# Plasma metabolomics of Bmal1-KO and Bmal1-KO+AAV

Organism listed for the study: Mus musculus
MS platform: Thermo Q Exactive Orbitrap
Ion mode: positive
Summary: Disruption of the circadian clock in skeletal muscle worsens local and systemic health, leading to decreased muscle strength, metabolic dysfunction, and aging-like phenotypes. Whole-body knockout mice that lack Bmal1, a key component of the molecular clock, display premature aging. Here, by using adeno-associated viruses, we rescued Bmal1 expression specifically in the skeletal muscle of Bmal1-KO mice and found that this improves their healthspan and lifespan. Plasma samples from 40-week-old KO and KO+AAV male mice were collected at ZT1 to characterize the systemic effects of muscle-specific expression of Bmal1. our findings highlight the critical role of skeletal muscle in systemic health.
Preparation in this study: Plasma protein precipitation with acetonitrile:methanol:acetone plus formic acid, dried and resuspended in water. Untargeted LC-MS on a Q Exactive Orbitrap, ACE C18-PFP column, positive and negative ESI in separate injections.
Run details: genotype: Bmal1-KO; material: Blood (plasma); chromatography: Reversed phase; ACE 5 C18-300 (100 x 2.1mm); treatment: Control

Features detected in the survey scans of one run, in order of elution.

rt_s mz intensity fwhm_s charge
468 292.068 1.9e5 2 -
468 222.094 1.8e5 2 -
468 231.112 1.8e5 1 -
469 163.094 8.0e5 3 -
469 205.598 4.5e5 1 -
469 81.521 3.9e5 34 -
469 249.060 3.8e5 3 -
469 252.080 3.5e5 3 -
469 173.079 3.3e5 2 -
469 148.069 2.7e5 1 -
469 153.054 2.0e5 5 -
469 157.076 1.8e5 1 -
469 211.122 1.2e5 2 -
469 89.038 1.2e5 2 -
469 160.075 7.1e5 3 -
469 221.092 4.5e5 2 -
469 142.065 3.4e5 2 -
469 158.060 1.5e5 1 -
469 240.105 1.9e5 2 -
469 187.061 1.5e5 1 -
469 231.170 6.3e5 2 -
469 72.081 1.8e5 74 -
469 237.085 1.7e5 2 -
469 203.082 1.6e5 2 -
469 102.536 1.4e5 1 -
469 274.143 2.1e5 2 -
469 431.167 1.9e5 2 -
469 158.083 1.2e5 2 -
469 245.050 1.7e5 3 -
470 248.095 1.1e5 1 -
470 120.044 1.9e5 3 -
470 215.125 1.2e5 6 -
471 290.159 6.9e5 2 1
471 88.024 3.8e5 22 -
471 138.055 1.1e5 3 -
471 257.146 1.6e5 3 -
471 100.011 1.4e5 226 -
471 156.042 6.6e5 18 -
471 189.148 1.6e5 4 -
471 152.070 1.2e5 2 -
472 89.108 1.1e5 68 -
472 190.049 8.1e5 3 1
473 288.107 1.8e5 3 -
473 264.141 4.9e5 2 1
473 261.122 2.7e5 2 1
473 122.547 1.8e5 2 -
473 185.128 1.9e5 2 1
474 388.253 4.6e5 3 1
474 371.226 1.3e5 2 1
476 410.104 1.6e5 3 1
478 143.039 5.5e5 187 -
478 263.138 2.0e5 3 -
478 148.039 1.1e5 3 -
479 254.101 2.1e5 2 1
479 130.159 9.4e5 4 1
479 129.055 5.7e5 3 1
479 101.024 2.9e5 3 -
479 147.064 1.2e5 3 -
480 185.080 1.9e5 3 1
480 244.036 1.4e5 3 1
481 228.062 7.0e5 2 1
481 146.060 6.3e5 3 -
481 206.081 1.1e5 2 -
481 208.060 1.6e5 2 -
483 189.148 2.3e5 11 -
483 432.279 3.6e5 2 1
483 143.070 2.8e5 3 -
483 125.060 2.5e5 17 1
483 360.068 2.3e5 3 1
483 164.034 1.4e5 3 -
484 229.100 1.6e5 2 -
484 197.128 1.3e5 2 -
484 185.128 1.7e5 2 -
485 168.562 2.4e5 2 2
485 180.070 2.5e5 2 2
485 197.100 1.7e5 2 -
485 127.112 5.6e5 3 1
485 407.191 4.0e5 2 1
485 211.130 1.8e5 8 -
486 261.086 1.4e5 2 1
486 264.105 1.3e5 3 1
486 173.153 1.2e5 3 -
487 208.060 5.0e5 2 1
487 216.138 1.3e5 2 -
488 114.073 1.3e5 46 -
488 397.070 1.4e5 2 1
488 118.065 9.0e5 2 1
488 77.039 5.0e5 1 1
488 196.039 4.9e5 3 1
488 150.536 3.3e5 3 -
488 142.547 2.6e5 3 -
488 159.541 2.3e5 2 2
488 219.552 1.9e5 2 2
488 192.105 1.5e5 2 -
488 576.128 1.3e5 2 -
488 293.044 1.2e5 2 -
489 224.029 3.8e5 3 1
489 155.012 3.1e5 2 -
489 173.023 2.5e5 3 -
489 134.060 2.2e5 3 -
489 148.033 1.6e5 2 -
489 225.109 1.5e5 2 -
489 199.038 1.2e5 2 2
489 292.013 1.2e5 3 -
489 402.211 1.1e6 2 1
489 403.087 2.8e5 2 1
489 218.021 1.5e5 2 -
489 155.070 1.3e5 16 -
489 208.044 1.5e5 2 -
489 263.102 3.2e5 3 -
489 227.127 1.4e5 3 -
489 259.038 1.3e5 3 -
489 226.143 2.7e5 2 1
491 246.022 2.8e5 3 1
491 265.154 1.5e5 2 1
491 134.027 9.7e5 3 1
491 224.040 9.2e5 3 1
491 476.305 2.3e5 2 1
492 172.096 4.6e5 3 1
492 377.144 3.6e5 2 1
494 263.102 1.6e5 3 -
494 275.105 2.1e5 3 1
494 264.053 1.4e5 3 -
495 332.073 1.1e5 3 1
495 174.112 5.1e5 3 1
495 128.107 4.4e5 3 1
496 245.185 2.1e5 2 -
496 156.102 1.4e5 3 -
496 263.138 2.2e5 2 1
497 226.143 3.9e5 2 1
497 265.096 3.7e5 2 1
497 275.138 1.9e5 2 1
497 334.016 1.6e5 3 1
497 278.157 1.5e5 2 -
497 292.989 1.4e5 3 -
497 133.052 7.6e5 3 -
497 261.086 4.0e5 3 1
497 264.105 3.9e5 3 1
497 190.083 1.8e5 3 -
497 84.081 3.7e5 124 -
497 171.138 3.0e5 5 -
497 88.024 2.7e5 36 -
497 247.086 1.4e5 2 1
498 132.044 9.0e5 3 1
498 144.080 8.5e5 2 1
498 146.093 6.3e5 2 1
498 362.084 2.0e5 2 1
498 520.332 1.5e5 3 1
498 99.513 9.2e5 2 -
498 156.042 8.3e5 25 -
498 188.070 7.6e5 2 1
498 132.102 7.5e5 2 1
498 112.018 5.8e5 2 -
498 191.089 5.4e5 1 1
498 104.107 5.3e5 1 -
498 257.980 3.9e5 3 -
498 100.510 3.7e5 2 -
498 184.985 3.0e5 1 -
498 98.014 2.9e5 1 -
498 109.522 2.3e5 2 -
498 166.086 2.2e5 1 -
498 132.077 2.2e5 2 -
498 116.071 2.2e5 10 -
498 203.052 1.9e5 1 -
498 182.081 1.9e5 1 -
498 147.076 1.6e5 2 -
498 115.964 1.5e5 1 -
498 223.988 1.3e5 6 -
498 90.507 1.3e5 3 -
498 108.518 1.2e5 2 -
498 111.522 1.1e5 1 -
498 232.154 1.1e5 2 -
498 224.164 4.2e5 3 1
499 146.060 1.2e5 4 -
499 148.977 3.5e5 62 -
499 306.136 1.3e5 2 -
501 318.167 2.0e5 3 3
501 319.138 1.2e5 2 1
501 107.086 1.2e5 10 -
502 167.106 9.5e5 2 1
502 185.117 4.1e5 3 1
502 203.127 4.0e5 2 1
502 225.109 3.8e5 2 1
502 149.096 2.7e5 3 1
502 169.086 2.5e5 11 -
502 121.101 1.8e5 4 1
502 276.126 1.8e5 2 1
502 97.065 1.2e5 83 -
502 216.122 1.1e5 3 -
503 180.065 4.3e5 3 1
503 211.144 3.0e5 3 1
503 192.065 4.9e5 2 1
504 176.971 1.9e5 33 -
504 199.987 4.5e5 33 1
504 279.133 2.1e5 2 1
505 234.131 2.8e5 3 1
506 224.164 7.6e5 2 1
506 170.117 2.9e5 3 1
506 188.128 1.6e5 3 -
507 196.094 6.2e5 2 1
